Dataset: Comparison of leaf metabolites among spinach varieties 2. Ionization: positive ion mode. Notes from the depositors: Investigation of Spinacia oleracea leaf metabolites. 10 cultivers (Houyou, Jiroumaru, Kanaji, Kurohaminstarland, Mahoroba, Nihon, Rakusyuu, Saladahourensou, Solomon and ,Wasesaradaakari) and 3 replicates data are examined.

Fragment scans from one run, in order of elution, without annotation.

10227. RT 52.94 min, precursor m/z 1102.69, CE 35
339.30; 4
485.32; 20
486.28; 23
487.26; 8
504.29; 6
505.49; 5
607.45; 8
608.42; 13
638.31; 4
647.27; 28
648.28; 35
665.30; 84
666.27; 100
835.42; 5
874.73; 4
891.70; 4
892.53; 15
893.50; 12
971.45; 5
989.62; 8
1044.40; 25
1084.55; 55

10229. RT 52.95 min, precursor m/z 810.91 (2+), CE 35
308.21; 5
666.04; 17
680.06; 83
680.96; 13
722.59; 21
727.44; 3
728.22; 5
736.36; 100
736.99; 73
787.91; 15
788.58; 15
793.17; 10
794.19; 7
801.62; 7
994.49; 6
995.53; 5
1065.51; 11
1066.47; 6
1164.55; 31
1165.51; 17
1221.62; 13
1222.59; 7

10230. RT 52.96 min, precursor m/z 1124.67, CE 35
863.48; 2
864.55; 2
898.64; 2
899.72; 1
949.53; 1
994.66; 5
995.65; 6
1037.69; 3
1038.68; 4
1061.77; 1
1062.78; 2
1065.66; 84
1066.62; 100
1067.64; 2
1095.72; 4
1096.68; 4
1105.67; 20
1106.69; 26

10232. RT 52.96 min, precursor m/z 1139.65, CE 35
914.53; 1
1010.64; 4
1053.61; 3
1081.56; 100
1082.59; 1
1111.71; 3
1121.62; 37

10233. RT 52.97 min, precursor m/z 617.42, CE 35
196.93; 7
207.15; 7
209.30; 7
221.27; 18
223.31; 13
225.32; 11
249.37; 8
251.30; 7
275.29; 7
286.27; 7
309.81; 8
313.23; 7
329.40; 7
343.27; 9
387.07; 6
431.41; 22
518.57; 9
525.34; 16
543.35; 13
559.36; 27
598.67; 20
599.40; 100

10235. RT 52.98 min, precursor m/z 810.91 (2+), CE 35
308.27; 3
456.24; 2
666.12; 13
667.02; 2
679.80; 25
680.49; 27
722.68; 13
727.68; 4
736.61; 100
737.46; 10
788.12; 17
789.01; 2
793.61; 7
801.76; 5
994.43; 4
995.45; 2
1065.46; 7
1066.53; 4
1164.53; 15
1165.56; 9
1221.55; 5
1222.48; 5

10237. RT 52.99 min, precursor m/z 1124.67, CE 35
863.56; 2
864.53; 2
898.60; 2
899.74; 2
949.68; 1
994.68; 7
995.69; 7
1037.77; 4
1038.69; 3
1061.73; 1
1062.77; 2
1065.65; 88
1066.61; 100
1067.52; 1
1095.59; 2
1096.74; 5
1105.60; 20
1106.63; 28

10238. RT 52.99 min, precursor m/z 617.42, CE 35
207.29; 10
221.14; 22
237.32; 9
287.31; 12
299.46; 9
325.49; 7
327.23; 7
388.55; 8
389.33; 7
391.32; 20
413.27; 12
509.86; 7
520.54; 9
523.55; 8
524.62; 9
525.48; 10
537.20; 12
543.71; 8
559.32; 54
581.43; 9
598.36; 30
599.36; 100

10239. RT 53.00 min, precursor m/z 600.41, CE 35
221.24; 78
222.30; 28
223.21; 30
247.12; 20
299.35; 19
365.33; 17
377.28; 21
387.46; 20
391.39; 37
392.38; 27
413.33; 21
419.33; 41
420.26; 50
431.13; 20
432.39; 29
508.48; 20
541.18; 25
542.35; 23
543.34; 22
544.33; 23
581.41; 43
582.48; 100

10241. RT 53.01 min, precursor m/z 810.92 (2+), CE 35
665.82; 8
666.56; 6
680.06; 48
681.07; 3
722.67; 14
723.60; 2
727.59; 4
728.29; 4
736.58; 100
737.48; 9
788.19; 20
792.86; 3
793.62; 7
801.69; 4
994.53; 3
1065.49; 7
1066.58; 3
1164.51; 16
1165.59; 8
1166.53; 3
1221.56; 8
1222.64; 4

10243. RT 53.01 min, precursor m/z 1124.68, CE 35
863.56; 1
864.55; 2
899.59; 1
994.65; 3
995.67; 7
1037.67; 1
1038.67; 3
1062.82; 2
1065.65; 42
1066.65; 100
1067.72; 1
1095.78; 2
1096.82; 3
1105.83; 12
1106.71; 22

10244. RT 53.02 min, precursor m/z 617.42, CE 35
209.33; 7
211.20; 8
221.27; 16
263.35; 7
287.19; 10
313.28; 7
325.30; 7
327.87; 7
365.16; 9
370.29; 7
391.38; 7
405.26; 13
407.29; 11
427.26; 7
447.60; 6
525.49; 15
537.32; 9
543.40; 8
559.43; 47
581.36; 16
598.51; 23
599.51; 100

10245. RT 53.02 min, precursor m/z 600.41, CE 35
209.23; 22
221.21; 100
222.21; 22
223.18; 27
251.27; 19
287.26; 20
299.42; 26
375.24; 19
377.35; 21
387.31; 32
391.26; 44
392.34; 20
413.33; 18
419.28; 61
420.41; 35
431.28; 44
432.33; 18
541.42; 19
543.36; 35
544.47; 24
581.36; 93
582.35; 76

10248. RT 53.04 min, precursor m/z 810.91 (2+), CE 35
308.32; 3
538.25; 2
666.08; 12
680.03; 46
680.91; 9
722.58; 16
727.52; 3
728.33; 5
736.58; 100
737.45; 9
788.09; 18
788.97; 2
793.28; 7
793.98; 3
801.59; 4
994.57; 4
1065.47; 7
1066.55; 3
1164.55; 19
1165.56; 12
1221.58; 8
1222.70; 4

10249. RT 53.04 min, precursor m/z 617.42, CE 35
193.26; 12
195.33; 10
221.00; 39
238.53; 9
248.82; 14
267.15; 13
281.23; 12
287.07; 39
289.19; 12
293.46; 17
299.22; 16
355.49; 10
383.42; 11
391.20; 17
409.34; 10
418.48; 15
489.52; 23
524.34; 18
525.32; 32
559.35; 81
598.79; 48
599.51; 100

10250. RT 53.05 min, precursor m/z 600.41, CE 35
195.12; 15
209.16; 21
221.13; 100
222.12; 27
223.19; 22
247.24; 19
251.29; 19
299.31; 25
313.33; 16
365.30; 15
375.34; 19
377.30; 20
391.39; 45
392.37; 24
419.31; 56
420.43; 32
431.35; 32
432.41; 20
543.34; 29
544.51; 16
581.30; 83
582.32; 77

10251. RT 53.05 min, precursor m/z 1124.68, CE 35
863.52; 2
864.50; 2
881.39; 1
898.51; 2
899.56; 1
948.57; 2
949.74; 1
994.58; 6
995.62; 7
1037.60; 3
1038.64; 4
1061.69; 2
1062.70; 1
1065.68; 100
1066.61; 100
1067.49; 3
1095.67; 3
1096.73; 4
1105.63; 24
1106.64; 29

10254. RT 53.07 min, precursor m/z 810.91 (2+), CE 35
665.90; 15
666.58; 8
679.88; 47
680.52; 38
722.63; 20
727.37; 4
728.38; 4
736.35; 100
737.05; 86
788.08; 25
788.79; 12
793.27; 16
793.93; 7
801.85; 7
994.53; 6
995.63; 4
1065.45; 11
1066.55; 6
1164.54; 26
1165.52; 19
1221.58; 14
1222.72; 6

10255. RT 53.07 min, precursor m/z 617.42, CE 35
222.99; 7
259.25; 18
286.50; 16
309.51; 11
373.47; 8
380.58; 9
389.53; 8
391.52; 11
397.28; 10
405.11; 12
408.53; 15
413.32; 10
447.46; 9
501.70; 8
521.59; 12
525.27; 19
542.54; 9
558.66; 13
559.47; 72
581.42; 24
598.52; 31
599.31; 100

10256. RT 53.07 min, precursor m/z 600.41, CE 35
181.14; 19
207.25; 25
209.22; 24
221.15; 96
222.25; 27
223.22; 26
247.26; 24
251.29; 20
287.30; 22
299.23; 24
365.39; 23
387.32; 30
391.37; 49
392.34; 25
419.29; 76
420.43; 27
431.33; 38
432.35; 23
543.40; 48
544.38; 26
581.41; 100
582.42; 79

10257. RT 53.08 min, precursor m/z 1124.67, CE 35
863.59; 2
864.58; 3
881.91; 1
898.64; 2
899.52; 1
948.70; 2
949.59; 1
994.60; 7
995.62; 6
1037.64; 3
1038.61; 5
1062.70; 2
1065.72; 85
1066.65; 100
1067.75; 1
1095.72; 3
1096.72; 4
1105.72; 20
1106.70; 25

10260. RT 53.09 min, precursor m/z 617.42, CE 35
194.04; 8
221.22; 18
223.11; 9
236.89; 12
251.20; 11
297.41; 9
299.26; 14
391.31; 18
405.25; 9
431.45; 33
445.53; 10
471.40; 8
504.52; 17
524.33; 21
525.65; 12
541.51; 10
558.25; 9
559.51; 66
563.37; 14
581.35; 9
598.41; 61
599.47; 100

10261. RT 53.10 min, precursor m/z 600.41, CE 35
181.15; 15
197.20; 15
209.20; 20
221.13; 93
222.17; 20
223.26; 22
247.16; 16
275.25; 19
299.23; 22
313.30; 19
365.26; 28
387.33; 24
391.21; 56
392.36; 23
419.35; 63
420.45; 27
431.29; 39
432.36; 19
543.43; 32
544.40; 23
581.42; 100
582.41; 75

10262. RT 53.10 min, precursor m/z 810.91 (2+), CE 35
308.32; 4
456.40; 3
665.90; 14
666.56; 7
680.08; 65
681.04; 10
722.59; 21
727.91; 11
736.33; 100
737.03; 73
788.13; 32
793.13; 11
793.93; 7
801.71; 10
994.50; 5
1065.55; 12
1066.49; 8
1164.51; 26
1165.59; 15
1166.66; 4
1221.55; 11
1222.62; 7

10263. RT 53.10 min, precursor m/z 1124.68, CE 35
863.59; 2
864.47; 2
881.66; 1
898.60; 1
899.64; 2
948.68; 1
949.69; 1
994.74; 6
995.67; 7
1037.63; 2
1038.58; 4
1061.76; 1
1062.76; 2
1065.61; 70
1066.64; 100
1067.63; 2
1095.60; 3
1096.63; 4
1105.66; 16
1106.74; 27

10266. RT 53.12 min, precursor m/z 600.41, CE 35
207.10; 25
209.30; 28
221.14; 100
222.18; 22
223.23; 21
247.34; 16
251.06; 26
275.23; 16
299.30; 21
365.35; 21
387.25; 30
391.28; 47
392.39; 21
419.25; 51
420.43; 20
431.31; 29
432.20; 22
507.40; 16
543.31; 29
544.46; 21
581.42; 83
582.44; 70

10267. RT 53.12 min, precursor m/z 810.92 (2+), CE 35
439.31; 2
538.36; 3
666.08; 17
680.09; 51
680.96; 6
722.65; 14
728.21; 5
736.61; 100
737.52; 8
788.12; 17
789.05; 2
792.87; 3
793.70; 7
801.69; 3
994.51; 3
1065.50; 6
1066.55; 3
1164.58; 18
1165.64; 8
1166.58; 2
1221.57; 8
1222.65; 5

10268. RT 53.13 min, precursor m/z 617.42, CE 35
221.15; 31
249.26; 11
273.11; 7
275.38; 7
287.26; 7
311.12; 7
323.28; 8
336.71; 8
339.56; 7
375.31; 7
389.38; 7
390.52; 7
391.52; 19
413.43; 8
419.42; 12
431.42; 10
519.55; 8
525.61; 14
559.32; 60
581.71; 8
598.40; 23
599.50; 100

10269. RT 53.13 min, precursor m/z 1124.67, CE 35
863.50; 2
864.62; 2
899.67; 1
949.55; 1
994.52; 3
995.60; 7
1037.74; 2
1038.76; 3
1062.77; 2
1065.65; 36
1066.64; 100
1067.65; 2
1095.64; 1
1096.66; 3
1105.84; 10
1106.69; 24

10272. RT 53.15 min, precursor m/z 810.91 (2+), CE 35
308.35; 3
538.29; 2
666.09; 11
679.80; 25
680.51; 32
722.38; 9
723.11; 6
727.84; 4
736.57; 100
737.47; 10
780.47; 2
788.12; 22
793.51; 12
801.80; 5
994.45; 5
1065.40; 6
1066.50; 6
1164.56; 19
1165.63; 9
1166.64; 2
1221.62; 7
1222.66; 4

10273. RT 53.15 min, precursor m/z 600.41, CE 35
181.17; 19
209.23; 29
221.17; 100
222.26; 22
223.29; 18
247.22; 18
249.31; 19
251.34; 18
299.25; 42
365.29; 18
377.36; 19
387.41; 22
391.28; 47
392.31; 18
419.35; 64
420.32; 29
431.36; 40
432.33; 19
543.44; 19
544.53; 31
581.40; 96
582.45; 79

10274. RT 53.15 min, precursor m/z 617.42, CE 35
209.37; 8
211.37; 8
221.36; 9
223.33; 10
265.04; 6
287.29; 10
299.21; 6
356.25; 7
373.21; 9
391.02; 9
413.30; 7
431.62; 8
455.84; 6
463.21; 8
516.70; 9
532.71; 7
543.24; 6
557.56; 7
559.37; 100
581.03; 8
598.51; 47
599.47; 48

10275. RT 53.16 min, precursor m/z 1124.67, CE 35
864.49; 2
898.64; 1
899.54; 2
949.58; 1
994.72; 5
995.65; 7
1037.62; 2
1038.65; 3
1062.67; 1
1065.65; 47
1066.64; 100
1067.55; 1
1095.65; 2
1096.70; 4
1105.82; 11
1106.74; 24

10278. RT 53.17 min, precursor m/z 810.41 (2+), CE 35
456.34; 2
538.34; 3
555.32; 2
666.13; 13
679.87; 26
680.53; 21
722.66; 14
727.73; 6
736.61; 100
737.44; 10
788.15; 18
793.22; 5
794.00; 3
801.74; 4
994.49; 4
995.59; 2
1065.50; 8
1066.43; 3
1164.54; 19
1165.59; 10
1221.54; 7
1222.64; 4

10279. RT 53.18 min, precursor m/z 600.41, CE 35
209.28; 18
221.15; 100
222.19; 29
223.27; 20
251.24; 21
287.32; 20
299.33; 28
365.34; 19
377.37; 23
387.19; 25
388.34; 17
391.34; 47
392.38; 22
419.30; 56
420.35; 31
431.38; 32
432.40; 17
441.39; 18
543.39; 32
544.44; 24
581.41; 90
582.40; 77

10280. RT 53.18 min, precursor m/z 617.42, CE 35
207.37; 14
219.36; 12
221.31; 24
235.23; 17
263.30; 19
272.33; 24
313.29; 14
335.47; 33
405.25; 17
439.90; 13
506.80; 15
522.47; 15
524.40; 35
525.21; 53
540.31; 18
542.45; 16
543.44; 15
559.56; 88
580.33; 13
581.32; 20
598.47; 88
599.55; 100

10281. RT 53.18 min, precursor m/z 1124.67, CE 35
864.48; 1
899.58; 1
994.70; 2
995.72; 8
1038.64; 4
1062.78; 2
1065.81; 24
1066.66; 100
1067.68; 3
1096.06; 2
1096.78; 4
1105.87; 7
1106.68; 23

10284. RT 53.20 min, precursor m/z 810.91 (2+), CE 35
456.17; 2
538.33; 3
666.15; 9
679.78; 28
680.46; 29
722.61; 13
727.76; 5
736.60; 100
737.48; 8
788.15; 15
789.06; 3
793.17; 9
793.83; 3
801.99; 3
994.44; 3
1065.55; 7
1066.57; 4
1164.54; 16
1165.51; 11
1166.61; 2
1221.55; 7
1222.66; 5

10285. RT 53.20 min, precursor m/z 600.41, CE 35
207.25; 20
209.26; 25
221.11; 100
222.15; 22
223.19; 20
287.40; 19
299.27; 25
365.42; 16
375.39; 18
387.26; 27
391.30; 43
392.37; 23
413.33; 17
419.32; 61
420.30; 21
431.32; 33
432.43; 16
507.30; 19
543.33; 32
544.39; 18
581.38; 89
582.39; 66

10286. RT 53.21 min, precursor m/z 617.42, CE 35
207.37; 10
221.35; 8
224.31; 8
225.22; 10
233.23; 8
273.23; 10
288.32; 8
299.30; 13
372.77; 9
391.48; 21
405.37; 20
429.32; 9
431.38; 10
506.41; 14
524.42; 12
525.18; 17
541.41; 8
558.64; 8
559.48; 47
581.37; 19
598.31; 57
599.34; 100

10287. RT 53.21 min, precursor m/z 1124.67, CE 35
863.57; 2
864.59; 2
898.52; 2
899.76; 1
949.73; 1
994.62; 8
995.65; 8
1037.62; 2
1038.65; 4
1061.81; 1
1062.81; 2
1065.68; 95
1066.64; 100
1067.74; 1
1095.60; 4
1096.70; 4
1105.64; 20
1106.63; 27

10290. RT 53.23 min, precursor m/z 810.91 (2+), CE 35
308.19; 4
666.13; 15
671.34; 3
680.07; 58
681.06; 5
722.60; 15
727.58; 4
736.59; 100
737.41; 12
788.09; 21
793.40; 11
801.70; 6
994.48; 4
995.59; 2
1065.53; 10
1066.48; 4
1136.65; 2
1164.53; 19
1165.58; 13
1166.62; 3
1221.50; 7
1222.60; 4

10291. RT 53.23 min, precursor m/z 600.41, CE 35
197.16; 19
209.26; 22
221.31; 100
222.20; 25
247.31; 20
251.28; 20
287.44; 19
299.36; 23
365.29; 22
377.43; 25
391.29; 46
392.22; 26
419.35; 69
420.43; 26
431.33; 30
432.42; 26
507.33; 24
508.33; 19
543.43; 30
544.40; 26
581.40; 95
582.37; 85

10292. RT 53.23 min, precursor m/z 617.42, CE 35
193.23; 8
203.21; 7
221.16; 19
233.30; 13
247.37; 8
309.38; 19
311.25; 7
316.22; 7
342.41; 7
363.32; 7
377.38; 7
379.41; 7
391.30; 9
447.46; 11
498.23; 8
505.43; 8
524.66; 27
525.53; 19
559.50; 57
581.46; 19
598.37; 33
599.30; 100

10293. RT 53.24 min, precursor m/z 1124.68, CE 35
863.49; 2
864.45; 2
881.58; 1
898.59; 1
899.57; 2
948.55; 1
949.76; 1
994.60; 7
995.75; 7
1037.63; 3
1038.64; 4
1062.83; 1
1065.70; 94
1066.63; 100
1067.55; 3
1095.64; 4
1096.74; 5
1105.67; 22
1106.70; 27

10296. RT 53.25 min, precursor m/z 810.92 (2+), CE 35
308.29; 5
666.10; 27
680.07; 90
680.98; 12
722.63; 21
723.45; 6
727.93; 9
736.36; 100
737.01; 90
787.90; 17
788.55; 21
793.18; 11
794.08; 8
801.77; 9
994.47; 6
995.67; 4
1065.48; 14
1066.46; 7
1164.58; 33
1165.66; 19
1221.56; 10
1222.56; 6

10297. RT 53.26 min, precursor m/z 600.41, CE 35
207.13; 18
209.28; 19
221.22; 96
222.27; 21
223.20; 15
287.41; 16
299.19; 37
365.32; 16
375.40; 16
377.38; 19
387.30; 24
391.32; 46
392.32; 18
419.27; 47
420.31; 19
431.41; 31
507.39; 41
508.45; 16
543.37; 32
544.31; 16
581.45; 100
582.44; 54

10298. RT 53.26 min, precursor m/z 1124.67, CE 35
863.59; 1
864.56; 2
898.53; 1
899.61; 1
949.66; 1
994.55; 3
995.62; 7
1037.66; 3
1038.71; 3
1062.80; 2
1065.64; 56
1066.59; 100
1067.53; 1
1095.59; 2
1096.69; 3
1105.64; 14
1106.64; 26

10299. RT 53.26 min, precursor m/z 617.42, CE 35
181.00; 18
209.13; 16
221.22; 13
225.14; 14
246.07; 14
251.11; 17
273.26; 10
275.43; 18
287.27; 14
335.66; 14
348.24; 11
391.43; 18
405.17; 11
419.41; 10
431.33; 22
490.36; 11
523.88; 10
525.48; 32
543.38; 27
559.34; 55
598.46; 57
599.52; 100

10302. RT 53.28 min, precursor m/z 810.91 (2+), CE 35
308.27; 3
456.22; 2
666.08; 16
671.47; 2
680.06; 51
681.00; 4
722.70; 13
727.74; 5
728.73; 3
736.61; 100
737.46; 10
788.17; 18
793.35; 8
794.08; 5
801.78; 5
994.44; 4
1065.56; 8
1066.58; 3
1164.51; 19
1165.57; 10
1221.54; 7
1222.65; 3

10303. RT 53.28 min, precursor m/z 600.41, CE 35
209.16; 17
221.13; 93
222.22; 14
223.25; 20
251.27; 15
299.41; 20
365.34; 17
375.24; 14
377.39; 15
387.38; 16
391.28; 38
392.30; 15
419.25; 49
420.28; 25
431.25; 28
432.39; 17
507.42; 28
508.34; 20
543.31; 21
544.37; 14
581.37; 100
582.41; 56

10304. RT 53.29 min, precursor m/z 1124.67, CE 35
863.47; 2
864.62; 2
898.62; 1
899.69; 1
949.66; 1
994.65; 6
995.72; 7
1037.69; 3
1038.70; 3
1061.79; 1
1062.86; 2
1065.61; 88
1066.64; 100
1067.56; 2
1095.65; 3
1096.67; 4
1105.71; 20
1106.66; 25

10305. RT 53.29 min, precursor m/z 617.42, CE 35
192.25; 20
203.12; 37
221.09; 35
225.40; 17
253.19; 17
295.23; 17
299.49; 22
309.11; 40
339.52; 24
380.59; 21
389.20; 30
391.25; 35
452.55; 18
525.47; 34
537.35; 26
559.46; 100
580.48; 23
581.38; 40
581.99; 28
597.91; 31
598.84; 97
599.50; 97

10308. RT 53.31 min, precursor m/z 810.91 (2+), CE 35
308.30; 3
456.23; 5
666.05; 22
680.08; 73
680.88; 9
722.66; 24
727.87; 5
736.35; 100
737.11; 78
788.16; 29
789.03; 5
793.19; 14
794.05; 8
801.70; 9
994.61; 6
1065.48; 9
1066.47; 6
1164.51; 29
1165.63; 15
1166.61; 4
1221.55; 13
1222.69; 6

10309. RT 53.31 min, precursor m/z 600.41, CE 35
181.05; 22
209.22; 19
221.23; 100
222.16; 29
235.24; 19
237.26; 21
299.29; 20
311.06; 27
365.43; 20
387.26; 19
391.27; 30
392.41; 37
419.35; 40
420.28; 25
431.40; 20
432.39; 28
507.30; 42
508.47; 67
543.36; 30
544.35; 36
581.28; 85
582.38; 100

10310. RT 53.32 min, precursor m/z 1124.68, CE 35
863.65; 1
864.58; 2
899.70; 2
949.59; 1
994.62; 5
995.61; 7
1037.66; 2
1038.64; 3
1062.81; 2
1065.70; 65
1066.66; 100
1067.59; 2
1095.69; 2
1096.75; 4
1105.69; 15
1106.70; 26

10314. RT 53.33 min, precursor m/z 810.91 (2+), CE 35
308.26; 3
439.22; 2
665.78; 10
666.51; 5
680.17; 58
722.37; 6
723.11; 5
727.73; 5
736.59; 100
737.48; 9
787.92; 10
788.60; 11
792.88; 3
793.65; 7
801.81; 4
994.39; 4
1065.43; 7
1066.44; 5
1164.55; 15
1165.57; 10
1221.61; 6
1222.62; 4

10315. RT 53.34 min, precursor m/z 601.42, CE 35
183.21; 10
197.04; 12
210.08; 13
221.15; 28
222.16; 25
252.27; 20
287.46; 14
313.22; 9
375.39; 13
377.31; 14
392.23; 13
419.58; 14
420.35; 19
421.33; 11
432.51; 9
433.47; 9
508.47; 30
509.48; 39
544.38; 13
565.50; 12
582.38; 51
583.40; 100

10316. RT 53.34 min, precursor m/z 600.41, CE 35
207.18; 16
209.18; 16
210.24; 16
221.17; 77
222.18; 22
223.22; 24
233.27; 19
248.29; 15
281.22; 15
299.30; 26
365.20; 16
387.40; 15
388.40; 14
391.42; 24
419.33; 36
420.50; 20
431.51; 22
507.30; 53
508.47; 61
544.36; 16
581.43; 85
582.44; 100

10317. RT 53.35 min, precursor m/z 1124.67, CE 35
863.54; 2
864.62; 2
898.53; 1
899.65; 1
949.63; 1
994.71; 7
995.65; 6
1037.63; 4
1038.71; 4
1061.77; 1
1062.84; 1
1065.65; 100
1066.65; 89
1067.69; 1
1095.60; 3
1096.65; 3
1105.67; 23
1106.72; 24
